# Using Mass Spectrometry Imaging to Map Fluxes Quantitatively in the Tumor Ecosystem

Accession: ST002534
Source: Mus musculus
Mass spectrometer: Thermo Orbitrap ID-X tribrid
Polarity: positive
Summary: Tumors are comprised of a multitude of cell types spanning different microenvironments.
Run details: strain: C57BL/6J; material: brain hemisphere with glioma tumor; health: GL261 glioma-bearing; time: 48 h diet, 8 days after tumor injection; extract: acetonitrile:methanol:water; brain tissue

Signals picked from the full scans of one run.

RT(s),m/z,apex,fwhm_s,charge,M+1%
409,238.045,6.4e4,13,1,8
409,201.063,4.7e4,9,-,-
409,194.085,4.6e4,51,-,-
409,325.043,4.1e4,11,-,-
409,434.129,3.9e4,9,-,-
409,241.055,3.9e4,9,-,-
409,431.119,3.7e4,9,-,-
409,109.059,3.6e4,9,-,-
409,110.071,3.6e4,9,-,-
409,148.080,3.1e4,13,-,-
409,231.098,2.5e4,9,-,-
409,227.109,2.4e4,11,-,-
409,185.070,2.0e4,19,-,-
409,90.091,2.0e4,18,-,-
409,402.139,1.8e4,9,-,-
409,331.063,1.5e4,7,-,-
409,333.070,1.4e4,9,-,-
409,395.161,1.2e4,18,-,-
409,112.051,1.2e4,12,-,-
409,332.066,1.2e4,13,-,-
409,437.139,1.1e4,9,-,-
409,97.028,1.0e4,7,-,-
409,84.044,9.9e3,15,-,-
409,78.046,9.3e3,9,-,-
409,456.111,8.7e3,7,-,-
409,261.058,8.7e3,15,-,-
409,85.067,8.3e3,7,-,-
409,131.118,7.8e3,18,-,-
409,102.045,6.6e3,9,-,-
409,188.069,6.2e3,9,-,-
409,393.329,5.6e3,22,-,-
409,221.065,5.2e3,7,-,-
409,113.107,3.3e3,22,-,-
411,216.060,7.8e4,7,-,-
411,156.076,6.3e4,28,-,-
411,262.046,4.9e4,9,-,-
411,399.129,4.1e4,9,-,-
411,219.070,3.0e4,7,-,-
411,98.983,2.9e4,18,-,-
411,286.153,2.4e4,11,-,-
